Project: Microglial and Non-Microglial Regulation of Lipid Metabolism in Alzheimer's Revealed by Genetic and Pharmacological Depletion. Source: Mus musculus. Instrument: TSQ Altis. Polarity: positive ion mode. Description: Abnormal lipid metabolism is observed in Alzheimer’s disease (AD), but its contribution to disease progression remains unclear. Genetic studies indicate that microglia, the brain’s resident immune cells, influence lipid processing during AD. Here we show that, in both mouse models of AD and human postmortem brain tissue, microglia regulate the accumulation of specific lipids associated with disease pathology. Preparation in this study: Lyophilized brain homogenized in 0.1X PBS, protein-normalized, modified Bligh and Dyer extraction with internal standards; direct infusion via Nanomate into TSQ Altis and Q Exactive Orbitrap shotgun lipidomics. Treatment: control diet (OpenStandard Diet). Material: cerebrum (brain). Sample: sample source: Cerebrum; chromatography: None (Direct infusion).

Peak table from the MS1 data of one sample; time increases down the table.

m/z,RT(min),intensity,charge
890.0,5.28,2.6e5,-
927.8,5.28,2.5e5,-
927.1,5.28,2.4e5,-
615.3,5.29,4.8e5,-
866.8,5.29,4.5e5,-
865.6,5.29,4.4e5,-
745.2,5.29,3.0e5,-
889.6,5.29,2.7e5,-
630.4,5.29,2.6e5,-
929.1,5.29,2.5e5,-
642.4,5.30,5.9e5,-
675.1,5.30,4.0e5,-
727.2,5.32,3.6e5,-
646.0,5.32,2.9e5,-
886.5,5.32,2.6e5,-
620.5,5.33,3.7e5,-
830.3,5.33,3.5e5,-
718.9,5.33,2.7e5,-
972.9,5.33,2.7e5,-
646.7,5.33,2.6e5,-
981.4,5.33,2.5e5,-
710.2,5.34,3.7e5,-
659.5,5.34,3.2e5,-
726.5,5.34,3.2e5,-
844.2,5.34,3.1e5,-
720.1,5.34,2.5e5,-
999.4,5.36,3.5e5,-
683.6,5.36,3.4e5,-
622.8,5.36,2.5e5,-
924.1,5.36,2.5e5,-
922.6,5.37,4.1e5,-
897.3,5.37,2.6e5,-
749.1,5.38,5.2e5,-
702.2,5.38,4.1e5,-
730.6,5.38,4.0e5,-
902.8,5.38,3.0e5,-
859.0,5.38,2.9e5,-
992.1,5.38,2.6e5,-
672.1,5.38,2.6e5,-
887.1,5.38,2.5e5,-
611.0,5.38,2.5e5,-
619.2,5.40,3.6e5,-
922.1,5.40,3.0e5,-
704.2,5.40,2.7e5,-
630.7,5.40,2.7e5,-
874.2,5.40,2.5e5,-
715.1,5.41,3.2e5,-
911.1,5.41,2.4e5,-
778.8,5.42,7.2e5,-
647.5,5.42,6.3e5,-
623.5,5.42,3.4e5,-
984.4,5.42,3.0e5,-
965.5,5.42,2.6e5,-
732.4,5.44,4.1e5,-
864.1,5.44,3.3e5,-
909.3,5.44,2.6e5,-
921.3,5.44,2.6e5,-
920.3,5.44,2.6e5,-
960.2,5.44,2.6e5,-
972.2,5.44,2.6e5,-
927.4,5.44,2.5e5,-
657.7,5.45,4.3e5,1
733.3,5.45,3.4e5,-
901.7,5.45,3.2e5,-
654.4,5.45,3.0e5,-
825.0,5.45,2.8e5,-
903.9,5.45,2.8e5,-
989.0,5.45,2.5e5,-
941.4,5.45,2.5e5,-
952.8,5.45,2.5e5,-
713.6,5.46,5.5e5,-
896.3,5.46,2.8e5,-
646.6,5.46,2.8e5,-
872.5,5.46,2.7e5,-
728.6,5.46,2.7e5,-
916.8,5.46,2.5e5,-
936.9,5.48,6.7e5,-
858.2,5.48,3.3e5,-
877.0,5.48,2.6e5,-
943.8,5.48,2.6e5,-
654.8,5.48,2.5e5,-
966.9,5.49,3.3e5,1
940.9,5.49,2.8e5,-
931.8,5.49,2.8e5,-
951.6,5.49,2.7e5,-
884.2,5.49,2.6e5,-
923.5,5.49,2.5e5,-
730.4,5.50,4.1e5,-
717.7,5.50,3.2e5,-
691.5,5.50,3.2e5,-
869.1,5.50,3.0e5,-
704.2,5.50,2.9e5,-
655.9,5.50,2.4e5,-
710.8,5.52,5.4e5,-
631.3,5.52,4.1e5,-
717.3,5.52,2.8e5,-
881.7,5.52,2.8e5,-
976.3,5.52,2.6e5,-
666.0,5.52,2.5e5,-
689.8,5.52,2.5e5,-
615.6,5.53,1.2e6,-
915.2,5.53,3.8e5,-
945.4,5.53,3.6e5,1
645.7,5.53,3.4e5,-
828.1,5.53,2.9e5,-
677.8,5.53,2.5e5,-
875.5,5.54,4.2e5,-
616.1,5.54,2.9e5,-
926.4,5.54,2.8e5,-
996.3,5.54,2.7e5,-
852.9,5.54,2.7e5,-
872.1,5.54,2.5e5,-
685.1,5.56,5.2e5,-
964.9,5.56,3.3e5,-
730.1,5.56,3.0e5,-
880.0,5.56,2.8e5,-
928.5,5.56,2.6e5,-
685.7,5.56,2.6e5,-
676.4,5.56,2.5e5,-
637.2,5.57,4.4e5,-
727.0,5.57,3.4e5,-
687.7,5.58,2.7e5,-
603.7,5.58,2.6e5,-
879.0,5.58,2.6e5,-
729.0,5.58,2.5e5,-
935.9,5.60,1.4e6,-
852.6,5.60,4.0e5,-
641.4,5.60,3.8e5,-
640.6,5.60,3.7e5,-
934.9,5.60,3.5e5,-
963.9,5.60,3.3e5,-
733.1,5.60,3.3e5,-
690.8,5.60,3.2e5,-
639.9,5.60,2.9e5,-
933.6,5.60,2.8e5,-
989.6,5.60,2.6e5,-
942.2,5.60,2.6e5,-
647.2,5.60,2.5e5,-
913.4,5.61,4.3e5,-
898.2,5.61,2.8e5,-
962.9,5.61,2.6e5,-
605.4,5.61,2.6e5,-
971.1,5.61,2.5e5,-
936.1,5.62,4.5e5,-
906.6,5.62,4.1e5,-
629.3,5.62,3.3e5,-
897.3,5.62,2.8e5,-
950.0,5.62,2.6e5,-
864.2,5.62,2.5e5,-
663.1,5.64,3.0e5,-
853.8,5.64,3.0e5,-
664.5,5.64,3.0e5,-
718.7,5.64,2.7e5,-
748.6,5.65,5.6e5,-
653.5,5.65,4.8e5,1
993.9,5.65,4.2e5,-
704.5,5.65,3.2e5,-
911.7,5.65,2.9e5,-
975.6,5.65,2.7e5,1
869.0,5.65,2.5e5,-
830.7,5.68,7.5e5,-
747.6,5.68,5.5e5,-
661.5,5.68,4.3e5,-
937.8,5.68,3.7e5,-
861.1,5.68,2.8e5,1
888.0,5.68,2.5e5,-
673.4,5.69,5.3e5,-
731.7,5.69,3.7e5,-
675.9,5.69,3.0e5,-
903.7,5.69,2.9e5,-
945.7,5.69,2.8e5,-
943.7,5.69,2.8e5,-
892.2,5.69,2.7e5,-
659.7,5.69,2.7e5,-
635.8,5.69,2.4e5,-
745.3,5.70,3.4e5,-
657.3,5.70,2.9e5,-
910.4,5.70,2.7e5,-
949.6,5.70,2.7e5,-
912.0,5.70,2.6e5,-
961.2,5.70,2.5e5,-
923.0,5.70,2.5e5,-
712.9,5.72,3.7e5,-
935.5,5.72,3.4e5,-
991.8,5.72,3.2e5,-
924.7,5.72,2.9e5,-
915.8,5.73,3.7e5,-
645.8,5.73,3.4e5,-
912.6,5.73,3.0e5,-
668.5,5.73,2.7e5,-
751.0,5.74,4.5e5,-
910.8,5.74,3.0e5,-
980.6,5.74,2.8e5,-
614.2,5.74,2.7e5,-
995.8,5.74,2.6e5,-
931.4,5.74,2.5e5,-
861.6,5.76,3.4e5,1
623.4,5.76,3.4e5,-
653.1,5.76,3.2e5,-
883.9,5.76,3.0e5,-
